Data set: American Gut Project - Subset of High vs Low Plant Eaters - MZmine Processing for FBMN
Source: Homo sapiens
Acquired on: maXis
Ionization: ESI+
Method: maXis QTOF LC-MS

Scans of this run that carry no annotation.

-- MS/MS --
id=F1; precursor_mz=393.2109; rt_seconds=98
393.210,100
347.186,10
389.250,4
149.021,4
281.095,3
307.140,3
258.031,3
140.990,2
138.982,2
177.032,2
311.218,2
152.998,2
201.125,2
326.926,2

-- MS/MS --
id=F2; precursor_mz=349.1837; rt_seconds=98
349.184,100
124.122,10
163.150,9
327.169,9
151.041,8
283.129,8
305.055,7
306.283,7
227.207,7
319.172,7
222.948,7
301.171,7
105.030,6
195.037,6

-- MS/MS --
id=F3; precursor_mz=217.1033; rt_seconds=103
217.104,100
113.055,17
170.986,15
130.999,11
144.078,11
109.103,10
132.993,9
183.011,9
175.972,8
193.007,7
124.001,7

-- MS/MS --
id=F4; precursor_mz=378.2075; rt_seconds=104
355.190,100
356.189,37
335.162,25
331.229,21
164.993,19
152.963,18
313.816,16
167.057,15
218.076,15
227.037,14
172.015,13
187.010,13
233.040,13
142.975,13

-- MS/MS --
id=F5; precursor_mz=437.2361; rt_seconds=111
437.242,100
85.101,12
178.133,11
321.138,11
233.944,10
251.067,10
340.220,10
159.969,10
335.028,10
236.124,9
386.986,9
329.189,9
208.959,9
240.073,9

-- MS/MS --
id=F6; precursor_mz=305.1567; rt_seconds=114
305.157,100
303.145,13
260.000,4
220.909,4
303.216,4
291.714,4
184.115,4
265.955,4
287.073,4
263.900,3
222.040,3
225.005,3
82.074,3
216.871,3

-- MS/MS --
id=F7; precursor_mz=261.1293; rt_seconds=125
100.075,100
126.031,81
149.013,71
102.053,69
129.101,62
232.060,62
86.057,58
218.997,58
257.099,54
84.078,48
160.031,44
256.883,40
214.067,29

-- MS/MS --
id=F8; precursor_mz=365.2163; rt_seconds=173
215.127,100
347.204,24
216.128,18
303.178,11
97.099,10
166.085,9
243.101,7
348.207,7
119.084,7
363.167,7
125.094,6
259.158,6
148.078,5
313.169,4

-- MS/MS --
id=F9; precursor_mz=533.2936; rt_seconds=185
533.293,100
89.059,17
133.084,14
124.079,5
531.347,4
177.114,4
473.189,4
531.287,3
221.138,3
531.247,3
217.107,3
155.103,3
283.172,3
413.158,3

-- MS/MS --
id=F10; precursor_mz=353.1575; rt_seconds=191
353.159,100
235.132,47
293.135,29
151.113,9
211.132,8
93.068,6
133.102,6
249.108,6
109.100,6
175.108,5
233.116,5
141.134,5
131.084,4
294.136,4

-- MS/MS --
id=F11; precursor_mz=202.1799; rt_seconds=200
174.186,100
202.181,86
184.165,30
156.175,9
175.194,8
184.202,4
136.080,4
198.018,4

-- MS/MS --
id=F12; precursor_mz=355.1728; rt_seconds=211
355.174,100
353.233,15
261.120,8
170.015,7
353.190,7
263.106,7
353.267,7
203.109,7
217.102,7
238.181,7
167.104,7
203.063,7
177.048,7
143.072,6

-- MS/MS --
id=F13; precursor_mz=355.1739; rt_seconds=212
355.172,100
353.185,20
107.049,17
177.131,11
79.053,11
145.099,11
133.065,10
185.129,10
233.074,10
284.026,10
353.135,10
91.059,10
151.146,9
271.052,9

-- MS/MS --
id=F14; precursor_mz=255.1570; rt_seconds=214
255.158,100
240.118,14
231.121,7
203.112,6
105.032,6
139.109,6
215.053,6
195.021,5
221.890,5
159.079,5
113.097,5
249.042,4
201.918,3
238.189,3

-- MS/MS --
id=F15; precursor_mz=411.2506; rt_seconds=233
411.251,100
409.219,35
349.200,9
351.177,7
171.136,5
149.132,3
93.070,2
189.164,2
289.179,2
119.084,1
350.197,1
291.156,1
351.219,1
79.053,1

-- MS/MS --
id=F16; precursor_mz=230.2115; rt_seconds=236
230.212,100
202.217,43
212.200,18
212.238,2
85.103,2
212.109,2
86.059,2
83.086,2
203.215,1
138.019,1
165.964,1
203.201,1
215.060,1
184.201,1

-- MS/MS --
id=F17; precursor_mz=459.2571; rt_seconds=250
459.260,100
81.069,4
378.745,4
440.315,4
133.089,4
109.104,4
447.752,4
159.118,4
457.269,4
456.280,4
88.052,3
119.088,3
175.104,3
87.043,3

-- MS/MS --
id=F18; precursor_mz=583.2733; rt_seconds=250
583.274,100
581.294,68
171.138,18
523.252,10
521.274,9
201.164,5
401.232,5
580.278,4
89.058,3
469.177,3
145.101,3
403.212,3
524.255,3
463.231,3

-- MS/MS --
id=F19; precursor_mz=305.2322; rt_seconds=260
199.169,100
244.170,17
200.174,13
95.086,7
229.142,6
85.099,5
186.122,2
98.975,2

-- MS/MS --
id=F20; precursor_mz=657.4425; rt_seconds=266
199.169,100
200.173,12
89.059,11
133.086,9
177.113,6
657.442,2
243.193,2

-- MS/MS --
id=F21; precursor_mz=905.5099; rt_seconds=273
825.553,100
826.558,45
827.562,11
821.599,9
822.602,5

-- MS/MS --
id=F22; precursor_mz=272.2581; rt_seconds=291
272.259,100
230.248,84
231.251,22
212.237,16
270.316,15
254.248,14
87.042,10
151.149,4
158.189,3
213.239,3
270.279,3
255.248,2
97.062,2
95.087,2

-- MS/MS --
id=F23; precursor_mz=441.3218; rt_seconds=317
439.269,100
315.180,84
133.084,81
89.058,77
165.092,59
121.063,56
209.116,35
291.233,31
85.100,30
247.205,28
227.200,21
177.113,20
121.102,18
166.089,15

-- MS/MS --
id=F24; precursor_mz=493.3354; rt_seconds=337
227.200,100
228.204,11
81.069,2
435.273,2
95.084,2

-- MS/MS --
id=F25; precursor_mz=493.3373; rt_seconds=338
227.200,100
228.204,10

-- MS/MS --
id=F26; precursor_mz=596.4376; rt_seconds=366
171.138,100
596.437,15
172.141,9
255.232,6
269.251,4
593.338,3
457.279,2

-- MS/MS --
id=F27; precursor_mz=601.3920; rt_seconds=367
601.392,100
255.231,3
171.138,1
457.280,1
133.087,1
172.140,1

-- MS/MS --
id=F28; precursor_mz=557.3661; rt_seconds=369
557.366,100
255.231,2
413.247,1
259.242,1
133.086,1
171.137,1
555.342,1
89.058,1

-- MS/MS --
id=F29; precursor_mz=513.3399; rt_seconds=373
513.339,100
142.026,2
511.309,1
382.223,1
255.228,1
171.139,1
177.114,1
326.158,1
101.060,1
89.058,1
172.143,1
333.276,1
228.203,1
238.144,1

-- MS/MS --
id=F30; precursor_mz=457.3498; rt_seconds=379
457.351,100
307.263,16
455.338,5
308.266,4
89.058,3
200.022,3
133.067,2
95.086,2
111.118,2
87.044,2
165.092,2
116.071,2
185.079,2
345.281,2

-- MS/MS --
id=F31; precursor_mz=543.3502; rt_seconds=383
543.351,100
283.261,11
541.367,3
540.339,3
163.113,3
323.187,2
267.122,2
109.100,2
89.058,2
497.344,1
166.091,1
133.084,1
177.110,1
540.833,1

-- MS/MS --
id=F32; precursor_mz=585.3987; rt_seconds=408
585.399,100
283.265,3
171.138,1
413.251,1
582.876,1
583.384,1
441.284,1
582.368,1
199.167,1
284.268,1
227.199,1

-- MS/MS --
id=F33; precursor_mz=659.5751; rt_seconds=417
659.575,100
657.595,10
284.326,2
283.324,1
403.281,1
613.565,1
656.632,1
285.328,1
311.358,1
89.077,1
133.114,1
614.562,1

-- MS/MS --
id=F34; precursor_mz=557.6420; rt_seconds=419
557.641,100
89.097,5
133.142,4
109.146,3
95.125,3
287.269,2
177.184,2
121.150,2
135.173,1
175.219,1
81.103,1
87.079,1
107.129,1
257.986,1

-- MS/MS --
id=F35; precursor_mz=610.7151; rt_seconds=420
610.715,100
565.673,18
89.097,17
133.139,13
177.186,10
221.227,9
107.130,7
205.194,7
249.233,6
341.412,6
79.088,5
87.082,5
135.172,5
81.104,5

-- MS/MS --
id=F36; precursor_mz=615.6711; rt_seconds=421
615.672,100
613.693,11
359.323,1
569.638,1
600.732,1
93.110,1
612.676,1
119.133,1
107.131,1
211.182,1
334.379,1
189.244,1
117.146,1
555.654,1

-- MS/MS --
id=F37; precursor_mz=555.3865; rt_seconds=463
555.386,100
145.100,2
227.203,2
553.405,1
89.059,1
107.084,1
133.093,1
135.117,1
175.147,1
146.105,1
119.086,1
535.453,1
311.292,1
121.100,1

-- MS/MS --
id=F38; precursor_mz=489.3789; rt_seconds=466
311.294,100
312.296,14
133.086,10
89.059,9
104.070,3
85.100,2

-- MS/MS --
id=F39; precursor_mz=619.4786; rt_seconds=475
227.200,100
199.169,99
339.326,39
255.232,39
171.138,36
228.204,13
200.173,10
340.329,7
256.235,6
172.141,3
89.059,2

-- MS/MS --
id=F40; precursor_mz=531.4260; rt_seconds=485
227.201,100
199.169,92
255.231,58
171.137,53
228.205,12
256.235,9
529.495,7
200.174,7
172.142,5
95.084,4

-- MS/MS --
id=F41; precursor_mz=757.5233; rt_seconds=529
757.525,100
255.232,53
227.202,48
283.264,35
311.293,23
171.138,16
284.265,13
755.539,6
199.165,5
228.210,5
455.462,4
117.088,4
121.099,4
95.085,3

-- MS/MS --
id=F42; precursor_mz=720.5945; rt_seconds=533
255.231,100
227.200,100
720.599,47
311.295,14
256.235,14
171.137,14
199.169,13
228.203,12
283.262,12
312.296,3
284.264,2

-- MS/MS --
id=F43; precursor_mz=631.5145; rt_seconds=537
255.232,100
227.200,99
256.235,17
199.169,16
228.203,14
283.262,14
284.268,3

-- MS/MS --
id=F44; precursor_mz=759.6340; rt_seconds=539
283.262,100
284.266,22
311.294,12
255.230,8
312.296,3
227.201,3
285.268,2

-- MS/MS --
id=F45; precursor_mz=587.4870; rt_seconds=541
255.231,100
227.200,95
256.234,14
228.204,12
199.169,4
283.262,2

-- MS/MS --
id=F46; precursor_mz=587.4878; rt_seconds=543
255.232,100
227.199,99
199.168,22
283.266,18
228.204,16
256.233,15
171.137,8
311.296,7
200.174,4
530.380,4
418.253,3
362.187,3
474.307,3
284.264,2

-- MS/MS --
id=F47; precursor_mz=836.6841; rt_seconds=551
836.687,100
227.201,53
283.264,48
255.233,28
311.295,11
284.268,8
199.170,8
228.203,6
256.235,6
309.280,3
312.298,2
833.651,2
834.661,1
833.729,1

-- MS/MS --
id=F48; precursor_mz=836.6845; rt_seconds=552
836.687,100
227.201,65
283.263,47
255.232,29
309.279,13
284.265,10
228.205,9
834.670,9
311.296,8
256.238,5
199.167,3
833.648,3
310.284,2
312.297,2

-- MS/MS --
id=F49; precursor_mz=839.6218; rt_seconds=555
839.623,100
837.680,27
227.200,16
283.263,10
836.681,9
255.230,7
310.280,4
228.204,3
309.281,3
311.293,2
284.266,2
256.234,1
835.674,1
837.585,1

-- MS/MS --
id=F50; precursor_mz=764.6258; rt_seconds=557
227.201,100
283.264,95
764.624,84
255.233,38
311.295,25
199.170,23
256.236,14
284.266,14
228.206,13
309.282,9
513.340,5
312.294,4
159.101,3
747.611,3

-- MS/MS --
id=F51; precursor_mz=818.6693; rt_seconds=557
814.610,100
818.677,72
227.200,59
309.280,57
815.617,48
311.294,41
312.299,10
310.280,10
816.619,8
228.202,8
283.263,4
230.207,2
586.410,2

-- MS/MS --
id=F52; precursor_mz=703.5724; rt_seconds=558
255.232,100
283.263,96
227.200,88
284.266,15
256.236,15
228.204,14
311.296,2
85.100,2

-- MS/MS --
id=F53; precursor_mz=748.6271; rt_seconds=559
748.629,100
227.200,58
283.262,58
255.231,38
228.203,10
284.265,9
311.291,6
256.234,3
309.275,3
285.268,2
339.325,1
199.171,1
171.131,1

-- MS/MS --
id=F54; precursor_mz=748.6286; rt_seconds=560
748.629,100
283.262,53
227.200,41
255.231,26
284.267,11
309.277,7
256.232,7
228.206,5
199.168,4
310.281,3
311.291,2
285.264,2
746.608,2
745.507,2

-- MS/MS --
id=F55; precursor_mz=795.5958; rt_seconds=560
795.596,100
227.201,16
792.653,13
283.261,12
793.653,10
255.232,8
309.280,4
228.203,3
791.626,3
793.487,3
792.564,2
284.265,2
199.168,2
310.288,2

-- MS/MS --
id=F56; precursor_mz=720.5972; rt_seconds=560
227.200,100
283.263,82
255.232,51
720.598,34
284.266,16
228.201,15
311.293,9
256.231,8
469.308,6
525.375,5
497.345,4
199.174,4
703.569,4
312.294,3

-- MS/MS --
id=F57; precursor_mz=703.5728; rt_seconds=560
227.200,100
283.263,93
255.232,44
284.266,15
311.295,15
199.169,12
228.204,12
256.236,8
312.297,4

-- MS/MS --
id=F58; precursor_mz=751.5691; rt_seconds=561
751.568,100
748.627,13
227.202,6
283.264,6
749.630,5
255.232,4
284.265,2
228.203,2
310.280,1
748.524,1
311.299,1
309.277,1
749.541,1
256.234,1

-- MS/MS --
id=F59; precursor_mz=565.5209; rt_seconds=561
283.263,100
265.253,28
264.269,21
284.266,10
546.522,9
266.257,7
247.241,6
135.115,6
301.272,4
121.098,4
282.275,4
262.254,3
547.516,3
252.266,3

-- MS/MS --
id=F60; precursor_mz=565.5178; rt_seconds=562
283.263,100
265.252,27
284.267,12
264.269,11
546.525,8
81.069,4
97.101,3
95.084,3
247.239,3
301.271,3
266.259,3
282.280,2
135.117,2
163.151,2
